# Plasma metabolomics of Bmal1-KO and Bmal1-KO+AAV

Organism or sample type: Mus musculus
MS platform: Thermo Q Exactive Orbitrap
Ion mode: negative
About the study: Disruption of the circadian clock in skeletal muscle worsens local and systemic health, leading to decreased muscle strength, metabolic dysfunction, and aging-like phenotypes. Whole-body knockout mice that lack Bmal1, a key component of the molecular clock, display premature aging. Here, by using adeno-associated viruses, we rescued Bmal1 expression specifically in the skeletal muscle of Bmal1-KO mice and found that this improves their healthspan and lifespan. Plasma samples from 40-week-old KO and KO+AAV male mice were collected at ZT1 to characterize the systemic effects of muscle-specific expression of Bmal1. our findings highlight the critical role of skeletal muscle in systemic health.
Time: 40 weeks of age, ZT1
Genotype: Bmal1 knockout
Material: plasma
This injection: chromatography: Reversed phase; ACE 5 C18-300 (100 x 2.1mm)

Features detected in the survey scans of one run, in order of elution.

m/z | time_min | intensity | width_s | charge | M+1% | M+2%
878.288 | 0.75 | 2.7e5 | 2 | - | - | -
572.569 | 0.75 | 2.5e5 | 3 | - | - | -
832.364 | 0.75 | 2.4e5 | 2 | - | - | -
784.385 | 0.75 | 2.4e5 | 1 | - | - | -
566.527 | 0.75 | 2.4e5 | 1 | - | - | -
689.459 | 0.75 | 2.4e5 | 1 | - | - | -
658.483 | 0.75 | 2.3e5 | 2 | - | - | -
140.872 | 0.75 | 2.0e5 | 1 | - | - | -
546.560 | 0.75 | 1.9e5 | 1 | - | - | -
660.479 | 0.75 | 1.7e5 | 1 | - | - | -
516.608 | 0.75 | 9.1e5 | 1 | - | - | -
420.660 | 0.75 | 9.1e5 | 2 | - | - | -
162.839 | 0.75 | 8.8e5 | 1 | - | - | -
842.342 | 0.75 | 8.7e5 | 1 | - | - | -
160.842 | 0.75 | 7.5e5 | 1 | - | - | -
844.341 | 0.75 | 7.3e5 | 1 | - | - | -
138.875 | 0.75 | 7.2e5 | 3 | - | - | -
550.553 | 0.75 | 7.1e5 | 3 | - | - | -
490.598 | 0.75 | 7.0e5 | 3 | - | - | -
828.367 | 0.75 | 6.7e5 | 1 | - | - | -
414.669 | 0.75 | 6.6e5 | 1 | - | - | -
446.670 | 0.75 | 6.5e5 | 2 | - | - | -
580.557 | 0.75 | 6.4e5 | 3 | - | - | -
434.636 | 0.75 | 6.0e5 | 3 | - | - | -
472.627 | 0.75 | 5.8e5 | 1 | - | - | -
522.600 | 0.75 | 5.6e5 | 1 | - | - | -
666.469 | 0.75 | 5.5e5 | 1 | 1 | 33 | 80
650.495 | 0.75 | 5.5e5 | 3 | 1 | 43 | 102
708.456 | 0.75 | 5.5e5 | 1 | - | - | -
552.551 | 0.75 | 5.5e5 | 2 | - | - | -
860.315 | 0.75 | 5.3e5 | 2 | - | - | -
824.372 | 0.75 | 5.2e5 | 1 | - | - | -
464.641 | 0.75 | 5.1e5 | 1 | - | - | -
728.424 | 0.75 | 5.1e5 | 1 | - | - | -
810.396 | 0.75 | 4.7e5 | 1 | - | - | -
712.451 | 0.75 | 4.6e5 | 1 | - | - | -
562.584 | 0.75 | 4.5e5 | 3 | - | - | -
436.634 | 0.75 | 4.0e5 | 3 | - | - | -
514.612 | 0.75 | 3.9e5 | 1 | - | - | -
376.678 | 0.75 | 3.8e5 | 3 | - | - | -
830.364 | 0.75 | 3.4e5 | 3 | - | - | -
422.657 | 0.75 | 3.3e5 | 1 | - | - | -
554.548 | 0.75 | 3.3e5 | 1 | - | - | -
582.555 | 0.75 | 3.2e5 | 1 | - | - | -
706.456 | 0.75 | 3.1e5 | 2 | - | - | -
372.684 | 0.75 | 3.1e5 | 3 | - | - | -
568.525 | 0.75 | 3.1e5 | 2 | - | - | -
540.571 | 0.75 | 2.8e5 | 1 | - | - | -
864.308 | 0.75 | 2.7e5 | 1 | - | - | -
684.442 | 0.75 | 2.6e5 | 2 | - | - | -
714.446 | 0.75 | 2.6e5 | 1 | - | - | -
604.518 | 0.75 | 2.5e5 | 2 | - | - | -
448.666 | 0.75 | 2.3e5 | 1 | - | - | -
786.381 | 0.75 | 2.3e5 | 2 | - | - | -
565.659 | 0.75 | 2.1e5 | 1 | - | - | -
507.698 | 0.75 | 2.0e5 | 1 | - | - | -
738.404 | 0.75 | 9.3e4 | 1 | - | - | -
442.674 | 0.75 | 8.1e5 | 3 | - | - | -
272.991 | 0.75 | 6.3e5 | 1 | - | - | -
456.653 | 0.75 | 5.9e5 | 2 | - | - | -
382.720 | 0.75 | 5.6e5 | 1 | - | - | -
530.585 | 0.75 | 4.4e5 | 1 | - | - | -
172.852 | 0.75 | 3.8e5 | 2 | - | - | -
348.724 | 0.75 | 3.7e5 | 1 | - | - | -
692.478 | 0.75 | 3.7e5 | 3 | - | - | -
812.392 | 0.75 | 3.7e5 | 1 | - | - | -
274.988 | 0.75 | 3.7e5 | 2 | - | - | -
722.433 | 0.75 | 3.6e5 | 1 | - | - | -
694.474 | 0.75 | 3.5e5 | 3 | - | - | -
654.490 | 0.75 | 3.2e5 | 3 | - | - | -
670.465 | 0.75 | 3.0e5 | 2 | - | - | -
588.543 | 0.75 | 3.0e5 | 1 | - | - | -
429.774 | 0.75 | 2.6e5 | 2 | - | - | -
648.497 | 0.75 | 2.5e5 | 3 | - | - | -
388.711 | 0.76 | 7.6e5 | 1 | - | - | -
136.877 | 0.76 | 6.7e5 | 2 | - | - | -
325.124 | 0.76 | 6.4e5 | 1 | - | - | -
205.018 | 0.76 | 5.1e5 | 2 | - | - | -
431.771 | 0.76 | 5.0e5 | 1 | - | - | -
290.766 | 0.76 | 4.8e5 | 4 | - | - | -
406.683 | 0.76 | 4.1e5 | 2 | - | - | -
301.877 | 0.76 | 3.9e5 | 1 | - | - | -
730.422 | 0.76 | 3.2e5 | 1 | - | - | -
508.568 | 0.76 | 2.8e5 | 2 | - | - | -
391.783 | 0.76 | 1.6e5 | 2 | - | - | -
240.793 | 0.76 | 8.4e5 | 4 | - | - | -
297.882 | 0.76 | 8.3e5 | 2 | - | - | -
373.813 | 0.76 | 7.7e5 | 2 | - | - | -
355.842 | 0.76 | 7.2e5 | 2 | - | - | -
348.920 | 0.76 | 6.8e5 | 3 | - | - | -
362.701 | 0.76 | 6.6e5 | 3 | - | - | -
315.854 | 0.76 | 6.2e5 | 2 | - | - | -
375.810 | 0.76 | 6.0e5 | 1 | - | - | -
371.815 | 0.76 | 5.7e5 | 1 | - | - | -
433.768 | 0.76 | 5.0e5 | 1 | - | - | -
203.104 | 0.76 | 4.9e5 | 2 | - | - | -
255.898 | 0.76 | 4.7e5 | 2 | - | - | -
359.836 | 0.76 | 4.7e5 | 1 | - | - | -
489.730 | 0.76 | 4.1e5 | 1 | - | - | -
364.895 | 0.76 | 4.0e5 | 1 | - | - | -
